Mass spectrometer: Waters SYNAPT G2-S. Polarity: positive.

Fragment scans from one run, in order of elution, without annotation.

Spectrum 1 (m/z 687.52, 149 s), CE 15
85.03 16
288.21 51
316.24 88
317.24 23
344.27 62
345.27 12
345.27 8
372.30 100
373.30 29
374.30 10
400.32 10
400.33 48
401.33 7
401.34 5

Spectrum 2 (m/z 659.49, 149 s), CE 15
85.03 32
144.10 9
257.17 4
285.19 6
288.21 91
316.24 75
317.23 4
317.24 26
344.27 100
344.55 4
345.27 19
346.28 5
372.30 99
373.30 24

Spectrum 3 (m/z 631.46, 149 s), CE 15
85.03 7
229.13 10
257.16 8
267.40 21
285.19 5
288.21 69
289.21 13
316.24 82
317.24 12
318.24 6
331.02 6
344.27 100
345.27 22
617.11 6

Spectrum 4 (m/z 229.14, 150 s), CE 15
50.32 40
59.34 81
71.69 34
97.37 45
101.70 33
108.80 44
142.36 74
157.84 100
161.21 38
166.93 43
180.46 46
183.65 42
185.40 34
190.48 36

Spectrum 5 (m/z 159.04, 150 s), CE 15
78.98 59
92.54 89
97.01 63
113.11 86
115.02 100
115.05 75

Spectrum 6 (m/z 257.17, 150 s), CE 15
83.53 39
83.70 36
85.03 22
89.48 100
100.12 27
110.33 42
133.79 35
138.95 18
144.26 22
161.04 18
162.99 66
222.25 72
243.51 38
246.77 46

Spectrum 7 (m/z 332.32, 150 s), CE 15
91.05 28
92.06 6
138.95 28
139.24 5
159.04 8
164.96 5
194.97 11
202.98 9
219.01 11
220.01 10
240.26 99
241.27 11
303.88 7
332.32 100

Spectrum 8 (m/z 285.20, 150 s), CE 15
84.08 8
85.03 100
127.11 4
144.10 18
229.14 11

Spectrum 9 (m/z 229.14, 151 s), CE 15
85.03 50
91.37 55
102.93 100
115.02 70
141.03 97
166.57 47

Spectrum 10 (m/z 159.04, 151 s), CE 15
101.19 100
111.02 28
117.00 72
118.00 20
134.03 23
142.03 24

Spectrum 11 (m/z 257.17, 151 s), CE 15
63.60 39
85.03 100
85.16 30
97.08 23
113.10 17
122.96 43
135.39 14
164.97 20
164.99 15
197.14 17
244.90 21

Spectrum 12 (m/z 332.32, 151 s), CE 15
91.05 12
99.09 12
136.97 7
138.95 28
156.96 10
162.98 9
190.98 14
201.00 15
219.01 12
240.26 57
241.26 12
261.05 12
332.32 100
332.36 10

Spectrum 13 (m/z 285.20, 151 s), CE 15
57.07 4
84.08 3
85.03 100
144.10 12
144.10 14
229.14 10

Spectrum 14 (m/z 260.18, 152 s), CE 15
76.61 20
77.36 17
82.61 16
84.08 15
84.34 20
85.03 100
115.43 15
120.15 15
137.22 16
144.10 22
200.14 15
224.02 15
246.07 15
260.18 27

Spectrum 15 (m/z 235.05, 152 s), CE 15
125.00 61
138.95 100
138.95 18
140.95 33
162.10 44
168.11 94
174.15 37
217.05 40

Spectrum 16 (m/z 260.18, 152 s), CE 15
78.98 11
84.08 22
85.03 100
86.03 16
92.82 7
112.08 11
113.11 8
116.06 8
137.06 9
138.95 16
144.10 17
153.64 8
173.54 7
260.18 35

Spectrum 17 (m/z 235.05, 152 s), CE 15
117.05 70
123.55 63
138.95 100
139.11 41
156.96 50
225.83 39

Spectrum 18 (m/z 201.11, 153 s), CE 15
56.81 56
59.69 97
62.62 100
67.28 67
74.37 64
75.77 63
77.96 85
79.10 69
82.72 67
98.60 53
103.14 58
113.00 100
117.00 71
159.04 59

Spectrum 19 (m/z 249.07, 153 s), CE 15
61.00 80
74.97 32
94.85 71
127.60 25
135.10 44
199.35 27
204.12 95
206.74 100
221.07 36
234.58 25
243.46 90
249.07 42

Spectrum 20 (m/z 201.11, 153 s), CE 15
61.05 42
77.16 74
80.65 71
85.01 74
104.94 49
111.03 40
112.02 54
113.11 100
115.02 54
117.00 47
118.00 66
159.04 66
183.24 40

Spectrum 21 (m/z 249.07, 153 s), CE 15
139.09 100
211.11 64
233.09 31

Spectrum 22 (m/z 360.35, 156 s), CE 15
54.79 27
91.29 18
118.48 21
130.99 18
154.10 19
157.57 17
219.88 19
261.98 18
268.29 29
269.29 20
279.13 19
344.95 20
353.44 18
360.35 100

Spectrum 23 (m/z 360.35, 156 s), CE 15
85.08 40
86.17 48
114.42 58
222.89 27
242.94 37
246.99 21
249.08 23
268.29 100
276.99 25
291.06 36
321.79 34
325.09 20
360.34 34
360.36 27

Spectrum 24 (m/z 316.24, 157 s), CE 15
81.52 43
85.03 78
91.72 49
98.76 76
105.34 82
138.80 58
201.31 52
206.32 66
208.36 48
227.54 51
254.04 60
272.26 44
299.72 86
316.24 100

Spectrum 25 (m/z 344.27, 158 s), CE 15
85.03 38
85.10 80
94.06 46
136.09 35
144.10 58
211.20 31
211.31 71
257.68 49
265.02 37
286.20 49
286.49 40
300.17 34
315.78 34
344.26 100

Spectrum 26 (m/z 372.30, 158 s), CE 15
85.03 73
95.08 25
157.96 16
161.68 16
249.56 14
253.63 34
285.36 19
290.11 11
313.81 32
314.23 15
320.93 17
340.83 18
372.29 37
372.30 100

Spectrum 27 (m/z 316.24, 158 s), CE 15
69.03 14
81.07 13
85.03 53
85.31 25
93.07 33
95.08 21
97.07 23
181.09 13
193.69 24
202.33 30
233.08 12
253.46 21
281.09 18
316.24 100

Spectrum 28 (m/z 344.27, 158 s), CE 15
85.03 62
113.11 38
128.12 36
136.08 33
165.12 80
203.49 52
223.14 41
263.34 46
285.20 41
322.66 57
325.96 57
328.16 100
331.81 74
344.27 54

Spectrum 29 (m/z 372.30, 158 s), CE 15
84.20 31
85.03 90
112.09 25
144.10 14
162.98 25
173.17 33
216.00 17
273.88 30
311.07 38
313.23 24
314.23 23
331.77 16
372.28 61
372.29 100

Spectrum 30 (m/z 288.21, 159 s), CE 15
68.75 11
69.63 8
85.03 100
86.12 15
87.10 13
94.58 10
112.28 9
144.10 20
158.98 10
185.97 10
229.14 11
268.49 11
286.55 12
288.21 64

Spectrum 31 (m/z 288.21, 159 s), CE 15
68.05 4
84.08 7
85.03 100
86.03 15
87.03 4
104.08 5
127.11 4
129.07 5
144.10 20
191.06 5
229.14 8
231.40 4
237.02 5
288.21 41

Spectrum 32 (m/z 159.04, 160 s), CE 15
51.81 46
58.64 97
63.30 75
63.86 59
64.41 52
64.71 54
65.32 100
79.54 56
98.50 63
101.63 49
102.41 46
134.27 73
144.21 86
156.83 62

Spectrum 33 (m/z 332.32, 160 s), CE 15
91.05 8
91.06 5
92.06 6
94.93 4
138.95 5
138.95 5
166.95 9
170.14 6
186.99 5
201.00 5
240.26 43
241.26 4
261.05 11
332.32 100

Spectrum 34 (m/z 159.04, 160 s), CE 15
71.05 23
79.15 18
97.07 18
118.18 28
119.97 37
141.04 28
159.04 100

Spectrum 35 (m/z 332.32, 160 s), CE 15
72.08 4
91.05 16
122.95 5
127.89 4
138.95 4
157.56 4
164.96 4
190.97 4
196.00 7
240.26 60
241.26 12
261.05 5
261.06 5
332.32 100

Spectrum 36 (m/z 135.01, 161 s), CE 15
51.08 67
53.78 62
56.26 100
57.09 76
67.79 62
71.31 61
81.98 86
92.76 68
95.90 89
101.21 76
102.09 67
106.60 89
119.48 71
119.56 82

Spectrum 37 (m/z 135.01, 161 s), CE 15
63.64 72
66.53 86
105.48 100
134.75 56

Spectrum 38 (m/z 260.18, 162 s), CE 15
84.08 5
85.03 100
86.03 7
87.03 3
144.10 14
145.10 4
201.11 6
202.11 3
260.18 29

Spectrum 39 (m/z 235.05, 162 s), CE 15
51.23 62
71.02 79
108.87 49
117.00 64
120.94 100
125.09 47
127.85 72
135.17 85
138.95 57
138.95 52
152.73 57
167.60 57
177.11 66
181.99 49

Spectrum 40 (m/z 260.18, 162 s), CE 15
84.08 5
85.03 100
86.03 4
129.08 4
144.10 16
144.10 3
221.65 4
235.06 4
260.17 7
260.18 26

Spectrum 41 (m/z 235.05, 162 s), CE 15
126.10 41
126.17 67
138.95 54
141.68 31
203.49 36
222.25 18
225.26 100
229.17 62

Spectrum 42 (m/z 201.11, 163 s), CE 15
62.61 44
62.70 53
64.00 50
73.47 42
80.18 76
87.85 100
115.60 63
119.55 51
130.84 43
135.99 91
159.04 79
165.37 44
166.23 50
180.67 47

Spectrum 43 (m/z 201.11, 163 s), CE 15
62.99 26
88.61 37
101.00 65
111.08 90
141.03 27
159.04 37
159.05 100
181.06 32
181.70 90

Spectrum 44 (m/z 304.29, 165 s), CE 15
59.52 41
115.25 28
123.55 31
138.84 52
144.49 30
177.78 31
192.95 33
199.03 48
212.23 70
213.23 32
237.58 36
244.41 31
288.75 28
304.28 100

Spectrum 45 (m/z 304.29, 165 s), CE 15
78.98 34
88.79 39
91.05 25
108.01 32
120.94 49
212.23 51
224.86 28
225.19 36
240.61 33
252.53 100
273.54 35
283.68 80
288.53 54
304.29 68

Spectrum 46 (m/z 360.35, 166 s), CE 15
118.98 22
120.83 26
149.35 40
153.73 30
235.35 62
250.98 20
268.29 26
277.23 21
284.32 19
295.76 42
344.76 22
348.84 21
354.13 21
360.35 100

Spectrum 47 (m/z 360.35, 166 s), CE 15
73.84 20
88.02 13
91.05 45
189.72 13
235.57 12
248.68 15
268.29 91
269.29 25
278.17 33
286.26 13
339.70 16
346.21 15
360.34 41
360.35 100

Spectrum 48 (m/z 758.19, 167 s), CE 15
73.05 27
147.06 36
221.08 41
259.05 27
281.04 100
282.04 63
283.04 27
341.01 27
355.06 33
415.01 24
431.07 26
503.09 44
577.70 31
758.18 42

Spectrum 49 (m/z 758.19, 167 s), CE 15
147.06 21
165.90 15
207.02 44
221.08 38
266.99 20
281.04 100
281.05 49
282.04 19
326.95 15
341.00 65
355.05 20
503.09 23
505.09 17
758.19 23

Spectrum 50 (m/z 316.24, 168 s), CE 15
60.33 100
85.03 38
89.08 49
99.65 40
111.19 29
116.05 29
151.16 60
162.84 37
168.12 33
183.40 30
197.96 39
204.01 40
284.68 38
316.24 69

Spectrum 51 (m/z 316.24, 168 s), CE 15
85.03 100
144.10 20
145.10 20
158.34 17
182.19 19
199.03 19
202.08 31
203.42 20
226.81 40
245.82 51
257.78 24
279.15 19
287.37 28
316.23 26

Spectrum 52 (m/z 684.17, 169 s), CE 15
56.99 24
81.80 40
207.03 59
208.03 31
221.08 50
266.99 30
273.68 29
341.01 100
342.01 27
429.07 93
430.07 54
438.09 23
638.22 32
684.18 24

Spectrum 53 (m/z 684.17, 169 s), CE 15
147.06 19
207.03 26
221.08 43
266.99 13
281.04 20
324.97 15
341.00 100
342.00 22
355.05 24
379.48 12
429.07 30
430.07 16
486.08 10
684.17 22

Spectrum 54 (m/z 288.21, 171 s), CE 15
85.03 100
86.03 5
97.97 5
109.10 10
144.10 35
144.10 13
156.96 5
217.30 5
251.03 6
262.20 6
288.20 10
288.21 31

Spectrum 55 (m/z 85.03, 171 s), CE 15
61.68 100
66.61 73

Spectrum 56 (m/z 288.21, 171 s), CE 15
85.03 100
140.95 11
144.10 10
145.10 7
159.04 8
170.36 6
176.98 7
178.98 19
229.14 10
288.21 36
288.22 13

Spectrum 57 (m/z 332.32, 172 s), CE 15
82.85 3
91.05 29
105.90 4
138.95 8
173.92 4
186.57 3
190.98 5
219.01 4
222.31 4
225.22 5
240.26 55
241.26 12
241.27 4
332.32 100

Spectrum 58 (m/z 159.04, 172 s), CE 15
78.98 33
82.73 100
111.07 18
117.00 35
117.89 18
143.51 20
149.08 39
159.04 19

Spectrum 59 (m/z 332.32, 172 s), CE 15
81.07 3
91.05 27
92.06 3
122.95 5
123.95 3
129.60 4
138.94 3
156.96 3
180.99 3
190.98 4
240.26 41
241.27 5
253.58 2
332.32 100

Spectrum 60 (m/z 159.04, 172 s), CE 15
52.69 30
62.99 44
62.99 71
70.96 39
86.01 41
90.58 54
97.56 52
99.03 48
101.00 100
111.03 54
135.01 43
159.05 35

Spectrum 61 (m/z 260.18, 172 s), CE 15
55.06 5
85.03 100
86.03 3
129.08 4
142.72 6
144.10 12
188.43 6
201.11 5
201.12 6
258.35 3
260.18 15

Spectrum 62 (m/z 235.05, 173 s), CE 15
65.67 44
184.61 78
190.98 100
235.05 47

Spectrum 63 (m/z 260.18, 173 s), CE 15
84.08 13
85.03 100
86.03 8
129.08 5
144.10 20
144.19 4
145.11 4
201.11 15
260.17 5
260.18 20

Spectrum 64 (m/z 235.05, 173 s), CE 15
120.94 44
135.01 100
138.94 42
140.55 42
174.98 64
218.05 44
235.05 42

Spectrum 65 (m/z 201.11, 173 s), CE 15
56.67 48
58.39 48
67.37 40
68.58 44
69.19 73
79.08 41
91.03 49
92.81 76
104.17 49
114.13 79
124.06 40
132.42 100
156.55 66
159.04 56

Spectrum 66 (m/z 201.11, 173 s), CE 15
62.99 34
78.99 32
81.07 34
86.98 25
97.01 100
103.02 62
115.02 36
117.00 33
119.00 27
130.04 31
131.03 39
132.02 29
141.03 55
160.05 39

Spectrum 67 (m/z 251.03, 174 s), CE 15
76.54 52
89.76 72
91.75 85
100.78 55
135.00 100
168.02 85
185.32 52
195.10 52
208.68 82
221.01 61
222.83 80
226.70 55
226.82 62
239.59 77

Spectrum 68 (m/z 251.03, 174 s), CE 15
50.91 38
79.00 27
126.06 41
138.95 89
141.03 36
158.06 71
183.68 25
188.99 44
220.01 42
223.77 100
251.24 27

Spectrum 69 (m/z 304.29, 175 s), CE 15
59.48 27
67.32 29
84.86 58
91.05 68
107.09 23
110.32 29
154.22 36
174.21 36
182.59 25
188.00 39
212.23 100
228.97 27
253.21 39
304.29 37

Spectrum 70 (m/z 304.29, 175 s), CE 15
86.70 20
91.05 78
138.66 13
156.96 21
185.47 13
192.07 17
200.62 17
212.23 39
213.23 14
223.59 32
245.22 16
255.10 13
290.74 25
304.29 100

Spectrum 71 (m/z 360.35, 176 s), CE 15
56.46 19
59.50 15
82.38 19
91.05 54
93.48 21
100.28 25
159.05 25
210.40 18
230.05 22
237.19 16
258.74 25
268.29 100
357.89 18
360.35 93

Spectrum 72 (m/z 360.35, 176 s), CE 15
91.05 24
93.06 14
149.27 11
268.29 21
268.29 25
268.30 10
269.29 8
273.23 10
281.94 9
285.14 11
287.43 8
292.75 8
357.04 15
360.35 100

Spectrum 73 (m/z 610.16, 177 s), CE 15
73.05 23
93.15 17
177.40 24
196.72 14
221.08 34
222.08 14
238.01 15
259.61 15
266.99 91
281.04 55
289.45 14
332.58 15
355.06 100
356.06 44

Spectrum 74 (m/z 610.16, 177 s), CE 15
147.06 23
221.08 37
221.08 15
266.99 69
267.99 19
281.04 35
283.04 14
326.96 12
347.15 12
355.06 100
356.06 28
357.06 19
358.05 17
400.97 16

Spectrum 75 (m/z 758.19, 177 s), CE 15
87.32 10
207.03 19
221.08 26
281.04 100
282.05 14
283.03 18
283.04 14
341.01 49
342.01 29
346.07 14
355.05 13
430.08 14
504.08 12
758.18 34

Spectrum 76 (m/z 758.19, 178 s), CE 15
147.06 16
221.08 25
266.99 15
281.04 100
282.04 34
283.04 15
326.95 14
341.01 34
342.00 11
355.05 21
415.01 14
415.02 15
503.09 10
758.18 16

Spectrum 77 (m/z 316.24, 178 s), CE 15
57.09 65
57.13 60
65.05 63
77.60 67
97.16 66
125.10 71
136.27 79
146.70 100
177.64 62
195.98 98
245.85 65
246.40 61
271.13 69
287.29 62

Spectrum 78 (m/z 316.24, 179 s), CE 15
85.03 55
140.89 68
141.46 80
147.41 34
153.14 36
166.42 30
182.67 46
204.88 43
244.62 82
247.67 54
255.09 54
255.98 59
297.80 100
316.24 52

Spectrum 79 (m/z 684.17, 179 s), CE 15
147.06 20
147.07 23
207.03 43
221.08 45
266.99 45
341.00 33
341.01 100
342.00 38
343.00 33
355.06 53
424.89 20
429.07 52
430.07 34
431.07 23

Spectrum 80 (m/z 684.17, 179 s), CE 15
147.06 27
207.03 45
221.08 26
266.99 23
281.04 23
325.98 15
341.01 100
342.01 19
343.00 21
355.05 34
429.06 14
429.08 35
430.07 19
684.17 26

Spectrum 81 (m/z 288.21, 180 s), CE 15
53.87 83
72.11 100
72.40 75
72.61 86
85.03 94
92.41 88
93.46 74
95.46 72
135.11 75
143.02 81
172.13 90
266.84 79
275.66 76
288.20 76

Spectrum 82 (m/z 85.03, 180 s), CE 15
77.47 100

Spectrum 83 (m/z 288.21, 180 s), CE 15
53.97 15
55.51 22
61.12 39
84.08 12
85.03 100
129.08 26
138.95 12
154.79 31
219.00 20
227.72 15
229.14 12
244.11 23
249.98 15
288.21 36

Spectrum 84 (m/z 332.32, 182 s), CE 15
66.40 4
88.56 4
91.05 23
92.06 5
95.57 4
134.53 5
138.95 16
190.13 5
240.26 57
241.26 10
267.77 4
274.51 4
323.06 5
332.32 100

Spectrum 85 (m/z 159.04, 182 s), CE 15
62.99 36
85.01 98
114.00 34
115.28 96
117.00 64
127.01 50
129.03 36
131.01 55
136.48 100
157.37 52

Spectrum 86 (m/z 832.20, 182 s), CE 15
73.05 12
147.06 19
207.03 25
221.08 25
222.08 11
281.04 23
281.04 20
282.04 12
341.01 17
355.06 100
356.06 28
357.06 22
540.85 11
832.20 14

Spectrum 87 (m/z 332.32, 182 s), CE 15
91.05 10
92.06 5
122.95 4
138.95 3
159.05 3
162.98 7
164.96 5
201.00 3
212.23 3
240.26 66
241.26 12
242.27 6
261.05 5
332.32 100

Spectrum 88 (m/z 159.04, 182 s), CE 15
101.00 25
101.00 96
103.00 36
113.00 66
116.02 100
118.00 36
130.04 90
141.04 90

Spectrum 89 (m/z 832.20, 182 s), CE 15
147.06 26
207.03 13
221.08 42
266.99 22
281.04 91
282.04 20
283.04 24
341.00 27
342.00 13
355.06 100
356.06 28
357.06 12
415.02 17
737.56 14

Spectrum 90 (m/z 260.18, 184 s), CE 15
60.78 4
62.14 4
73.76 4
84.08 6
85.03 100
86.03 7
99.51 4
108.28 11
110.37 6
127.63 6
144.10 18
174.54 5
228.43 7
260.18 25

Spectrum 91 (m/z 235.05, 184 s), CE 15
87.34 43
137.97 28
167.76 54
169.18 100
174.98 57
183.77 45
193.14 28
194.97 62
202.34 43
204.65 61
215.82 45
220.97 52
227.74 22
